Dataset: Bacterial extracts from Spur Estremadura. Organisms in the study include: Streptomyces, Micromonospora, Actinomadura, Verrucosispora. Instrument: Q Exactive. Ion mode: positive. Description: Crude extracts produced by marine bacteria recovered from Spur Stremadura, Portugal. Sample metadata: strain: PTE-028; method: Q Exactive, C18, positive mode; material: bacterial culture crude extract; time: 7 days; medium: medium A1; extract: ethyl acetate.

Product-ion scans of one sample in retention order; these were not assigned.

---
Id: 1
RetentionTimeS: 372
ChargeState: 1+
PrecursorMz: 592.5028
mz_values: [483.3943,501.4049,145.1335,519.4158,86.0969,128.1071,339.2675,321.2571,424.3557,84.0813,135.1172,215.1794,201.1619,163.0390]
intensity_values: [100,61,53,52,12,11,7,5,2,2,2,2,2,2]

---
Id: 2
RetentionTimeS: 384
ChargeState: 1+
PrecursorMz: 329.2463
mz_values: [297.2171,98.9846,329.2436,267.2068,195.0288,138.1278,142.0862,311.2034,174.9921,161.0596,243.1698,214.1440,271.1323,225.1601]
intensity_values: [100,18,14,7,6,4,4,3,3,2,2,2,2,2]

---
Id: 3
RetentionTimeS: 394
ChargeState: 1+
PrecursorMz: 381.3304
mz_values: [381.3295,145.0427,129.0480,363.3185,195.1016,365.2979,340.3570,131.0272,347.2877,207.1014,349.2015,331.1903,183.1017,147.0222]
intensity_values: [100,15,13,6,4,3,3,2,2,2,2,1,1,1]

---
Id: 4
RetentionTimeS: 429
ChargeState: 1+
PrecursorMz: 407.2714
mz_values: [75.0269,149.0233,336.3265,95.0132,109.1013,379.1833,167.0339,95.0861,319.2987,81.0705,111.1172,165.0660,84.0814,85.0767]
intensity_values: [100,47,4,4,4,3,3,3,3,2,2,2,2,2]

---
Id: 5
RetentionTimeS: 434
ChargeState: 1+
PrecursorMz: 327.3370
mz_values: [126.0374,98.9847,127.0411,174.9925,95.0859,282.2796,85.1018,109.1015,90.9770,109.0764,303.1451,200.1506,295.1951,129.0698]
intensity_values: [100,79,55,18,7,7,5,5,4,4,4,4,4,3]

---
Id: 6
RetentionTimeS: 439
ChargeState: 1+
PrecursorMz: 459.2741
mz_values: [459.2761,444.2532,414.2142,227.0702,228.0734,131.0493,413.2108,330.1202,117.0697,242.1622,129.0702,241.1584,185.0600,215.0702]
intensity_values: [100,35,27,9,9,3,2,2,2,2,1,1,1,1]

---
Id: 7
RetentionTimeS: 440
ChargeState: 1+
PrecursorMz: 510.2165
mz_values: [469.3286,510.2162,329.1723,167.9936,293.1929,89.0602,311.2036,189.0157,97.0110,133.0860,167.0890,343.2301,155.0888,81.0705]
intensity_values: [100,14,12,10,8,6,6,5,3,3,3,3,3,3]

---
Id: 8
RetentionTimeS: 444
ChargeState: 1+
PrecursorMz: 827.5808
mz_values: [381.2424,195.1016,149.0234,297.1485,183.1015,81.0705,157.0650,241.1582,129.0700,447.3424,167.0343,117.0702,265.1796,91.0548]
intensity_values: [100,44,16,10,7,7,6,5,5,4,3,3,3,3]

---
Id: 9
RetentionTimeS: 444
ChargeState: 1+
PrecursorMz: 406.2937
mz_values: [360.3236,283.2629,227.2001,361.2559,105.0701,126.0917,365.2620,95.0859,143.0159,143.1066,81.0705,329.2665,293.8818,189.0806]
intensity_values: [100,64,20,10,7,3,3,2,2,2,2,2,2,2]

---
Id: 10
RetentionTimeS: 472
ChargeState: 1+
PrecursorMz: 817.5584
mz_values: [413.2662,427.2809,301.1412,413.2150,149.0235,702.8796,91.9205,488.5251,100.0760]
intensity_values: [100,78,15,8,6,6,4,4,4]

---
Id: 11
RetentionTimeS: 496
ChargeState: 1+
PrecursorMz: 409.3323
mz_values: [409.3339,126.0373,127.0411,99.0268,368.3881,98.0065]
intensity_values: [100,37,10,2,1,1]

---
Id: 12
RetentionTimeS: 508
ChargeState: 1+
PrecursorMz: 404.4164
mz_values: [269.2474,297.2786,89.0602,151.0963,85.1017,90.9770,158.9643,304.3358,95.0859,304.3640,76.0850,304.3083,81.0704,83.0859]
intensity_values: [100,13,11,3,2,2,2,2,2,2,2,1,1,1]

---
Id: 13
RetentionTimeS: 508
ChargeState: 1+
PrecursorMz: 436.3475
mz_values: [436.3479,149.0234,85.1017,391.3049,167.0342,395.3356,227.0711,127.1482,228.0739,276.9022,291.2803,167.9942]
intensity_values: [100,49,16,4,2,2,2,1,1,1,1,1]

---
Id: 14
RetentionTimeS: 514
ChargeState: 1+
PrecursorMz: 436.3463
mz_values: [436.3479,149.0234,85.1018,395.3337,391.3030,86.1048,127.1486,275.1657,167.0335,167.9935,150.0268,89.0607,239.0817,107.8758]
intensity_values: [100,68,19,4,3,2,2,2,2,2,2,1,1,1]

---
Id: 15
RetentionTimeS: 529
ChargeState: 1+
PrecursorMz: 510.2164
mz_values: [469.3287,510.2169,167.9936,293.1927,81.0703,311.2042,167.0885,199.9656,163.0750,166.9855,183.0841,111.0265,201.0941,87.0270]
intensity_values: [100,30,19,14,5,5,4,4,4,4,4,4,4,4]
